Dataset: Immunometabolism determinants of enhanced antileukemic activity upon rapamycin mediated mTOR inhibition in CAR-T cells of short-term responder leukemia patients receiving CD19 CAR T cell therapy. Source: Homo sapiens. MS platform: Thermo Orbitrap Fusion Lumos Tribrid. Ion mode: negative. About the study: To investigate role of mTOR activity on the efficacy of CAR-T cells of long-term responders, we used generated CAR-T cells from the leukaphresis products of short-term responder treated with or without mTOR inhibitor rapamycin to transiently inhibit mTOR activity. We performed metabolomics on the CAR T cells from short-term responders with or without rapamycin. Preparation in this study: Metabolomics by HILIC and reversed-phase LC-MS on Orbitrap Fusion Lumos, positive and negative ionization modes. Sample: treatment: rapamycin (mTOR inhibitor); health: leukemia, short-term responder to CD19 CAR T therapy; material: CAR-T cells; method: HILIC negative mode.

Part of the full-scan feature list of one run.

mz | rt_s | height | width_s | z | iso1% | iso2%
163.942 | 222 | 6.8e4 | 24 | - | - | -
140.010 | 223 | 2.7e5 | 13 | - | - | -
99.045 | 223 | 1.8e5 | 38 | - | - | -
114.920 | 223 | 7.3e4 | 7 | - | - | -
767.525 | 223 | 6.2e4 | 41 | - | - | -
172.036 | 223 | 5.7e4 | 11 | - | - | -
119.947 | 223 | 4.5e4 | 46 | - | - | -
741.510 | 223 | 4.4e4 | 6 | - | - | -
183.016 | 224 | 5.3e4 | 12 | - | - | -
97.004 | 224 | 8.7e4 | 13 | - | - | -
94.995 | 224 | 4.6e4 | 269 | - | - | -
158.947 | 225 | 7.5e4 | 20 | - | - | -
146.025 | 225 | 6.7e4 | 332 | - | - | -
222.002 | 226 | 1.3e5 | 48 | - | - | -
132.929 | 226 | 8.0e4 | 34 | - | - | -
357.102 | 226 | 8.0e4 | 46 | - | - | -
223.999 | 226 | 4.2e4 | 37 | - | - | -
305.987 | 226 | 4.2e4 | 10 | - | - | -
116.925 | 227 | 6.8e4 | 6 | - | - | -
105.955 | 227 | 8.2e4 | 77 | - | - | -
263.968 | 228 | 4.1e4 | 31 | - | - | -
112.981 | 228 | 9.5e4 | 6 | - | - | -
334.005 | 229 | 1.1e5 | 47 | - | - | -
164.035 | 229 | 8.5e4 | 44 | - | - | -
164.037 | 229 | 8.5e4 | 15 | - | - | -
116.924 | 229 | 7.4e4 | 16 | - | - | -
158.931 | 229 | 6.3e4 | 6 | - | - | -
159.887 | 229 | 4.8e4 | 48 | - | - | -
114.920 | 230 | 4.9e4 | 8 | - | - | -
150.028 | 231 | 7.6e4 | 70 | - | - | -
163.040 | 231 | 3.0e5 | 69 | - | - | -
351.076 | 231 | 1.7e5 | 24 | - | - | -
744.528 | 231 | 1.4e5 | 41 | - | - | -
249.021 | 231 | 1.3e5 | 48 | - | - | -
202.958 | 232 | 4.3e4 | 36 | - | - | -
137.095 | 232 | 3.6e5 | 39 | - | - | -
246.047 | 233 | 4.8e5 | 67 | - | - | -
316.890 | 233 | 6.0e4 | 64 | - | - | -
164.054 | 233 | 5.0e4 | 27 | - | - | -
261.942 | 233 | 4.3e4 | 23 | - | - | -
163.059 | 234 | 1.2e5 | 34 | - | - | -
91.055 | 234 | 5.1e4 | 58 | - | - | -
302.078 | 234 | 4.5e4 | 36 | - | - | -
102.010 | 234 | 3.6e5 | 5 | - | - | -
93.009 | 234 | 1.9e5 | 7 | - | - | -
132.868 | 235 | 4.6e5 | 104 | - | - | -
116.934 | 235 | 1.6e5 | 54 | - | - | -
166.048 | 235 | 6.1e4 | 42 | - | - | -
165.056 | 235 | 5.5e4 | 188 | - | - | -
112.990 | 236 | 1.4e5 | 18 | - | - | -
140.986 | 236 | 2.4e5 | 24 | - | - | -
93.062 | 236 | 1.3e5 | 47 | - | - | -
164.050 | 236 | 7.7e4 | 17 | - | - | -
245.845 | 236 | 6.4e4 | 64 | - | - | -
114.921 | 236 | 5.2e4 | 5 | - | - | -
223.798 | 237 | 1.9e5 | 48 | - | - | -
136.863 | 237 | 1.4e5 | 84 | - | - | -
247.843 | 237 | 7.3e4 | 48 | - | - | -
247.050 | 237 | 5.0e4 | 64 | - | - | -
249.063 | 238 | 1.3e5 | 13 | - | - | -
271.192 | 238 | 4.4e4 | 59 | - | - | -
304.038 | 238 | 7.1e4 | 22 | - | - | -
743.525 | 239 | 2.9e5 | 54 | - | - | -
761.535 | 239 | 1.8e5 | 37 | - | - | -
114.920 | 239 | 6.4e4 | 10 | - | - | -
152.043 | 239 | 4.6e4 | 20 | - | - | -
287.979 | 240 | 2.2e5 | 96 | - | - | -
157.123 | 240 | 4.5e4 | 248 | - | - | -
300.132 | 240 | 4.5e4 | 3 | - | - | -
762.539 | 242 | 7.4e4 | 44 | - | - | -
158.947 | 243 | 7.9e4 | 12 | - | - | -
122.089 | 243 | 4.2e4 | 5 | - | - | -
112.990 | 244 | 1.3e5 | 18 | - | - | -
288.010 | 244 | 8.7e4 | 11 | - | - | -
194.906 | 244 | 1.3e5 | 70 | - | - | -
309.117 | 244 | 5.5e4 | 29 | - | - | -
180.042 | 244 | 4.5e4 | 70 | - | - | -
130.059 | 245 | 1.2e5 | 78 | - | - | -
126.905 | 245 | 4.1e4 | 48 | - | - | -
249.186 | 246 | 4.6e4 | 240 | - | - | -
88.015 | 246 | 4.2e4 | 10 | - | - | -
134.987 | 247 | 6.4e4 | 22 | - | - | -
162.940 | 247 | 4.4e4 | 54 | - | - | -
745.531 | 247 | 4.2e4 | 24 | - | - | -
122.089 | 248 | 4.5e4 | 3 | - | - | -
158.942 | 251 | 5.8e4 | 4 | - | - | -
121.014 | 251 | 4.8e4 | 150 | - | - | -
114.920 | 251 | 4.3e4 | 11 | - | - | -
228.973 | 251 | 5.2e4 | 121 | - | - | -
152.043 | 252 | 4.1e4 | 20 | - | - | -
283.192 | 253 | 5.0e4 | 109 | - | - | -
203.037 | 253 | 4.9e4 | 62 | - | - | -
300.968 | 254 | 1.2e5 | 57 | - | - | -
278.185 | 254 | 4.3e4 | 95 | - | - | -
205.943 | 255 | 4.2e4 | 49 | - | - | -
238.913 | 255 | 2.3e5 | 69 | - | - | -
112.989 | 255 | 1.5e5 | 15 | - | - | -
229.970 | 255 | 1.4e5 | 92 | - | - | -
288.010 | 255 | 8.7e4 | 6 | - | - | -
158.945 | 255 | 7.9e4 | 22 | - | - | -
122.089 | 255 | 7.3e4 | 8 | - | - | -
287.970 | 255 | 6.0e4 | 5 | - | - | -
182.998 | 255 | 4.6e4 | 13 | - | - | -
166.015 | 256 | 4.6e4 | 282 | - | - | -
162.934 | 256 | 7.7e4 | 63 | - | - | -
239.913 | 257 | 4.7e4 | 59 | - | - | -
281.014 | 258 | 4.2e4 | 54 | - | - | -
204.942 | 258 | 3.2e5 | 56 | - | - | -
121.031 | 258 | 2.2e5 | 68 | - | - | -
237.917 | 258 | 5.8e4 | 62 | - | - | -
276.932 | 259 | 1.1e5 | 51 | - | - | -
336.899 | 259 | 7.0e4 | 54 | - | - | -
142.944 | 259 | 4.2e4 | 21 | - | - | -
161.936 | 259 | 2.9e5 | 70 | - | - | -
281.089 | 259 | 5.3e4 | 10 | - | - | -
220.991 | 259 | 4.8e4 | 52 | - | - | -
114.921 | 260 | 5.1e4 | 10 | - | - | -
138.988 | 260 | 4.0e5 | 65 | - | - | -
302.928 | 260 | 9.1e4 | 42 | - | - | -
197.958 | 260 | 8.7e4 | 52 | - | - | -
163.988 | 260 | 6.8e4 | 41 | - | - | -
449.150 | 260 | 5.3e4 | 18 | - | - | -
286.969 | 260 | 4.5e4 | 36 | - | - | -
180.038 | 261 | 9.3e4 | 87 | - | - | -
164.984 | 262 | 1.2e5 | 47 | - | - | -
80.965 | 262 | 8.2e4 | 40 | - | - | -
301.932 | 262 | 5.0e4 | 42 | - | - | -
104.021 | 262 | 1.6e5 | 49 | - | - | -
273.977 | 263 | 4.7e4 | 60 | - | - | -
262.079 | 263 | 4.4e4 | 42 | - | - | -
325.166 | 263 | 4.2e4 | 78 | - | - | -
115.040 | 264 | 4.6e5 | 24 | - | - | -
136.007 | 264 | 3.6e5 | 27 | - | - | -
105.017 | 264 | 3.2e5 | 57 | - | - | -
120.035 | 264 | 7.3e4 | 75 | - | - | -
258.975 | 264 | 6.3e4 | 52 | - | - | -
159.030 | 264 | 4.1e4 | 108 | - | - | -
198.954 | 265 | 3.2e5 | 57 | - | - | -
242.961 | 265 | 9.3e4 | 38 | - | - | -
174.964 | 265 | 7.3e4 | 54 | - | - | -
199.954 | 265 | 5.5e4 | 52 | - | - | -
405.268 | 265 | 4.6e4 | 129 | - | - | -
172.098 | 266 | 4.9e4 | 47 | - | - | -
203.946 | 266 | 1.5e5 | 56 | - | - | -
204.087 | 266 | 1.2e5 | 62 | - | - | -
158.947 | 266 | 7.4e4 | 19 | - | - | -
280.958 | 266 | 4.5e4 | 46 | - | - | -
258.921 | 267 | 9.7e4 | 53 | - | - | -
307.947 | 267 | 9.1e4 | 63 | - | - | -
114.921 | 267 | 5.4e4 | 5 | - | - | -
266.998 | 267 | 5.0e4 | 44 | - | - | -
265.038 | 267 | 4.2e4 | 7 | - | - | -
327.164 | 267 | 4.2e4 | 82 | - | - | -
300.132 | 267 | 4.1e4 | 41 | - | - | -
142.925 | 267 | 1.0e5 | 62 | - | - | -
241.001 | 268 | 7.7e4 | 49 | - | - | -
185.046 | 268 | 5.5e4 | 355 | - | - | -
241.965 | 268 | 4.6e4 | 27 | - | - | -
112.990 | 269 | 1.4e5 | 20 | - | - | -
288.010 | 269 | 8.5e4 | 30 | - | - | -
122.088 | 269 | 6.7e4 | 13 | - | - | -
158.946 | 269 | 7.3e4 | 30 | - | - | -
163.941 | 269 | 4.1e4 | 36 | - | - | -
208.984 | 270 | 4.0e4 | 15 | - | - | -
200.950 | 270 | 5.7e4 | 59 | - | - | -
114.920 | 273 | 5.9e4 | 4 | - | - | -
137.991 | 274 | 1.0e5 | 64 | - | - | -
122.089 | 275 | 5.1e4 | 5 | - | - | -
260.071 | 275 | 1.1e5 | 29 | - | - | -
222.991 | 276 | 9.1e4 | 57 | - | - | -
222.901 | 276 | 6.1e4 | 89 | - | - | -
163.024 | 276 | 5.7e4 | 60 | - | - | -
114.920 | 276 | 4.9e4 | 5 | - | - | -
288.029 | 277 | 4.3e4 | 2 | - | - | -
92.975 | 278 | 4.1e4 | 47 | - | - | -
305.987 | 279 | 4.4e4 | 54 | - | - | -
97.041 | 279 | 5.1e4 | 8 | - | - | -
114.921 | 280 | 4.6e4 | 4 | - | - | -
256.961 | 281 | 9.2e4 | 87 | - | - | -
202.958 | 281 | 4.2e4 | 22 | - | - | -
158.946 | 281 | 6.8e4 | 10 | - | - | -
292.061 | 283 | 7.0e4 | 72 | - | - | -
114.921 | 283 | 5.4e4 | 13 | - | - | -
337.311 | 283 | 5.3e4 | 149 | - | - | -
122.088 | 285 | 6.0e4 | 12 | - | - | -
112.993 | 286 | 4.1e4 | 7 | - | - | -
158.947 | 288 | 6.3e4 | 21 | - | - | -
115.040 | 288 | 4.4e5 | 13 | 1 | 6 | -
112.981 | 288 | 8.0e4 | 5 | - | - | -
149.987 | 288 | 6.0e4 | 57 | - | - | -
112.004 | 289 | 6.6e4 | 70 | - | - | -
148.040 | 290 | 9.3e4 | 54 | - | - | -
112.990 | 290 | 1.4e5 | 24 | - | - | -
140.986 | 291 | 4.1e5 | 52 | - | - | -
102.010 | 291 | 4.6e5 | 9 | - | - | -
93.009 | 291 | 2.2e5 | 12 | - | - | -
122.970 | 292 | 8.0e4 | 7 | - | - | -
110.976 | 293 | 4.1e4 | 30 | - | - | -
398.034 | 293 | 6.7e4 | 33 | - | - | -
112.990 | 294 | 1.3e5 | 17 | - | - | -
